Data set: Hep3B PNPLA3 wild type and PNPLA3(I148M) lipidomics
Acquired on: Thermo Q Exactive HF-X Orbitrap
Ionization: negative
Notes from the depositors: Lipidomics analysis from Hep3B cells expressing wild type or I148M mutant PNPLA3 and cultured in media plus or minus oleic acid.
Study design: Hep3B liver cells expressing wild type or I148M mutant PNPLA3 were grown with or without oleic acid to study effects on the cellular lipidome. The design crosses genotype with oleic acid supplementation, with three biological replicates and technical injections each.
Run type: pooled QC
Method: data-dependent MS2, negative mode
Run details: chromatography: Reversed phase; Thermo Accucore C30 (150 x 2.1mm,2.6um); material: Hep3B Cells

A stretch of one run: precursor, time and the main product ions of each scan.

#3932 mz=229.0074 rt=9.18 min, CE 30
68.995 11
100.969 4
112.985 100
148.176 4
152.001 4
154.066 4
182.988 34
214.131 5

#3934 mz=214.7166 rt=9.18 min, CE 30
91.859 87
144.022 100

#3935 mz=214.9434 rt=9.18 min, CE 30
62.350 21
76.712 25
97.347 25
98.849 25
202.714 22
214.940 100

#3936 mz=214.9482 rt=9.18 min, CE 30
50.448 77
50.660 80
65.762 100

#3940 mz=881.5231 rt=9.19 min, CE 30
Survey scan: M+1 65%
62.087 30
111.027 24
112.985 61
113.015 26
114.926 28
215.107 29
302.817 48
302.840 100
378.916 33
546.733 32
562.507 32
623.702 29
703.132 37

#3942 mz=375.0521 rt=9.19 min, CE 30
186.874 38
212.042 46
215.024 47
215.035 100
237.904 34
329.048 52
373.179 38

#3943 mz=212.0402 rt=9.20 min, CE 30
112.985 19
168.989 100
191.813 13
195.195 13

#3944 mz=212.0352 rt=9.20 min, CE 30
112.984 16
119.001 13
144.070 15
168.989 100

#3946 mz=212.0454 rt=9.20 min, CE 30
56.953 12
88.867 15
88.898 16
91.977 14
107.023 13
118.923 22
168.989 100

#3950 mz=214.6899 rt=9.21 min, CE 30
55.972 100
72.989 99
84.065 97

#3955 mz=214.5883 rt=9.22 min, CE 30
50.026 100
181.840 87
190.093 94
199.114 90

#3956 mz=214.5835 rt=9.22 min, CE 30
57.489 75
71.455 86
73.379 82
76.659 85
85.221 80
105.524 88
131.140 100
135.789 93
139.796 94
157.696 96
163.226 87
190.401 84
193.881 82

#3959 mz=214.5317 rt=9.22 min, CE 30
55.087 100
56.028 98
109.901 96
138.969 99

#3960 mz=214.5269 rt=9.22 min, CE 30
52.016 100
186.851 89

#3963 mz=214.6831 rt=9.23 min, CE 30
93.109 94
94.062 97
94.976 91
124.858 82
124.863 100
156.069 90

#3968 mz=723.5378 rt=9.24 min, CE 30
68.968 3
199.170 6
209.929 4
213.150 18
217.031 4
222.827 4
224.069 5
227.201 100
228.205 55
255.232 15
256.237 9
284.856 3
302.825 6
315.673 4
330.338 4
465.695 4
525.062 4
528.124 4
718.995 4

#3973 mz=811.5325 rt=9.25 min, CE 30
61.975 24
81.093 21
101.862 22
155.839 20
202.919 22
214.787 100
316.755 22
329.855 23
352.897 26
467.882 27
658.217 27
796.972 26

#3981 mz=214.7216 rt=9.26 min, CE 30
56.160 50
57.388 53
62.061 100
69.209 58
93.204 60
103.743 62
106.642 56
111.431 54
157.510 58
161.161 63

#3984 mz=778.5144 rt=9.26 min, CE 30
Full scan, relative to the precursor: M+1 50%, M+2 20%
61.090 53
88.954 58
105.912 58
150.856 64
251.962 59
302.825 80
444.192 56
513.477 62
778.511 100

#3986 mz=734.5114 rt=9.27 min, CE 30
62.057 12
97.131 9
105.850 8
139.035 8
196.039 10
218.059 9
227.201 100
283.243 26
289.096 8
302.815 10
302.835 32
327.232 29
520.121 11
701.107 12

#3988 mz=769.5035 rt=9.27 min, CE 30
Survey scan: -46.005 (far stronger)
62.043 58
68.995 37
112.985 67
178.228 43
221.269 42
267.786 36
279.233 100
302.821 86
302.841 70
320.704 40
438.464 40
453.073 40
580.901 47
615.294 42
701.632 48
701.688 42

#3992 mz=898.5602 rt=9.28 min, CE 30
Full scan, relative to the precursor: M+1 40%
137.042 26
149.047 29
169.178 32
250.100 29
276.036 32
302.837 100
366.426 31
452.903 29
546.769 33
596.935 32
627.813 39
701.520 32
834.516 33

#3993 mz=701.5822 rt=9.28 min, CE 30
62.051 31
87.045 31
138.941 29
237.086 32
302.825 100
315.745 29
333.987 32
420.746 33
579.906 29
601.018 28

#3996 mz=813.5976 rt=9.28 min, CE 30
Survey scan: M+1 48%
68.995 25
112.984 100
123.876 14
138.134 12
214.943 26
214.954 25
300.892 12
302.831 18
319.847 13
537.677 16
641.155 14

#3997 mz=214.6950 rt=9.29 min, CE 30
56.963 99
81.065 100
165.156 94
181.216 91

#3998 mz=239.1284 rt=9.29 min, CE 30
115.055 14
195.139 28
214.257 45
223.027 100

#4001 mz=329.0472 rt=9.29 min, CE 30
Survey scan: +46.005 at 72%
56.048 66
72.090 81
73.098 67
112.984 95
155.014 72
190.912 69
221.893 65
260.236 67
291.754 76
301.318 71
302.830 100

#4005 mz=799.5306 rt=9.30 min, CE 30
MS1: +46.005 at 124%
62.069 43
120.858 29
165.068 28
171.855 28
220.008 30
233.815 26
262.023 24
266.087 29
302.834 100
356.420 39
488.776 34
606.555 29

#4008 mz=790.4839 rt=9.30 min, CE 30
56.993 32
62.069 28
112.985 55
146.007 32
248.726 28
268.781 33
302.834 100
702.075 34
745.190 34

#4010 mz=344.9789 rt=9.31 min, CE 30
65.010 31
69.995 31
132.960 42
188.122 31
209.999 34
215.018 100
215.030 77
240.228 36
280.982 69
302.834 47
334.079 34

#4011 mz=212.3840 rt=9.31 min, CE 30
62.063 6
78.022 5
118.924 5
168.988 100
193.824 4

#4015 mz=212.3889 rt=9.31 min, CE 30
56.058 4
98.028 4
118.923 6
125.152 3
140.954 4
154.044 5
168.988 100
169.100 5

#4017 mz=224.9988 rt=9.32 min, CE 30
82.073 16
85.110 18
109.848 19
111.005 100
118.147 17
130.991 37
164.895 27
181.007 28
204.757 18
206.988 20
214.998 67
224.998 79

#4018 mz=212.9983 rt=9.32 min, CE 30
51.067 3
61.907 3
68.995 3
118.923 7
161.946 3
166.993 4
168.988 100

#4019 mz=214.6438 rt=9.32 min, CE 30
64.407 87
70.605 100
82.460 99
83.299 89
91.791 93
94.555 86
122.192 96
174.292 87
183.312 95
192.799 91

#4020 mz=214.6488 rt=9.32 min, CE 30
68.196 83
69.616 94
76.776 86
85.220 100
111.355 96
114.318 96
118.180 87
138.425 87
141.031 90
145.766 89
178.806 86

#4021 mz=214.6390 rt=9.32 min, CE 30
65.020 86
93.060 85
163.982 100

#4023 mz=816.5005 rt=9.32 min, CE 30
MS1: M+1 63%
62.077 47
98.125 25
112.985 35
236.979 30
237.961 30
254.915 32
302.823 100
302.843 57
555.970 31

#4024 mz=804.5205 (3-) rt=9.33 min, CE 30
212.151 25
214.726 31
246.306 23
267.842 22
297.243 100
302.824 78
321.266 22
701.758 28
771.130 24
1608.585 27
2327.001 28

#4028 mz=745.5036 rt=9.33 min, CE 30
78.958 21
122.984 3
125.972 2
168.042 71
213.103 3
213.112 9
213.123 4
253.217 17
255.233 5
279.233 4
281.249 15
302.837 5
344.830 3
416.050 2
423.093 2
685.529 100

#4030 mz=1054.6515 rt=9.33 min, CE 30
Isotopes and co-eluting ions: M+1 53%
89.023 35
302.819 100
302.843 88
325.052 32
400.997 37
416.823 37
536.378 35
586.937 35

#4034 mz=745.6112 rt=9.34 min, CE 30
62.047 3
78.958 16
100.093 2
105.080 3
149.136 2
168.042 66
186.840 2
253.217 13
255.233 3
281.248 16
302.834 10
549.714 3
643.031 2
650.687 2
685.529 100
701.323 3
701.382 3

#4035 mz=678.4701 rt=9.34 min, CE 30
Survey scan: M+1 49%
59.904 30
62.045 31
70.922 32
96.109 38
163.125 31
216.821 36
237.859 32
268.059 29
291.065 35
302.818 35
302.837 100
364.697 37
561.045 38
663.572 38

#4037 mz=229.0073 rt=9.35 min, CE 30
58.897 4
60.897 4
68.995 19
80.935 5
112.927 5
112.984 100
130.000 4
132.991 6
182.988 45
214.264 12

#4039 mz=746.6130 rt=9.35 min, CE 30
58.932 6
62.059 8
72.048 7
78.958 29
168.042 79
171.204 8
282.251 10
299.179 7
302.820 14
302.842 15
373.668 7
495.003 7
686.532 100

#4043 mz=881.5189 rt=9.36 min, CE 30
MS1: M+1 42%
85.113 56
112.984 77
149.150 57
182.089 63
225.004 59
255.234 100
264.026 56
302.824 76

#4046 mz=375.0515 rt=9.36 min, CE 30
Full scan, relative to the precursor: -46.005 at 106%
62.057 37
74.904 30
111.087 27
131.964 30
200.013 29
212.025 50
213.952 33
302.830 100
309.040 34

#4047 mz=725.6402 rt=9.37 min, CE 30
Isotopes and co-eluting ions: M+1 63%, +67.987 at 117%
62.054 28
65.092 26
99.080 25
302.828 100
542.843 28

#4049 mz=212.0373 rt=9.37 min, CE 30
57.122 15
59.601 13
61.950 13
90.163 15
105.482 14
112.984 19
163.660 15
168.989 100

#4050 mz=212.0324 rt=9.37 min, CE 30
62.070 14
66.032 12
117.923 15
168.988 100

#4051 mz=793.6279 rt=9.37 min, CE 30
62.070 47
70.995 42
112.985 100
190.091 39
244.232 44
272.208 43
288.128 37
302.818 86
302.839 72
337.354 40
404.262 51

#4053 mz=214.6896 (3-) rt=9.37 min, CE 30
50.396 88
50.760 88
54.474 74
58.132 81
82.627 98
84.099 82
86.329 88
86.377 97
100.994 80
122.846 85
160.446 82
173.157 84
210.793 98
212.442 87
319.040 97
402.676 100
435.254 85
609.801 90

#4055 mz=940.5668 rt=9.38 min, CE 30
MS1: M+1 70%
71.898 27
123.884 24
133.036 25
214.940 100
273.268 25
538.659 27
727.348 30

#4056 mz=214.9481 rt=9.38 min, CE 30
96.044 85
123.956 85
154.905 100

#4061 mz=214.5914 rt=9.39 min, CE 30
57.937 100
64.098 99
64.159 97
68.412 94
95.301 98

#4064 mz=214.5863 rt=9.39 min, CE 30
53.000 76
62.079 100
72.929 78
76.966 96
94.042 92
101.026 84
135.930 86
174.136 87

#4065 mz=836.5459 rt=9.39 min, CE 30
62.077 25
76.105 27
121.865 28
237.744 23
257.276 27
291.041 29
302.815 25
302.835 100
320.077 30
324.129 27
546.956 33
702.609 35
752.968 36
786.704 33

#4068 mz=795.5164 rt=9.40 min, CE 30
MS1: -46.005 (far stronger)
62.070 49
85.966 41
132.091 42
150.892 39
234.946 39
281.248 81
302.823 100
302.844 88
303.233 54
397.896 38
432.111 39
441.651 44
542.829 44
716.302 40
780.536 41

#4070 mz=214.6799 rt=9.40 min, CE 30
60.173 80
63.329 87
78.850 86
91.796 100
95.644 99
165.499 99

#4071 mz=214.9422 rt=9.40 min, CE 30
50.913 100
50.957 97
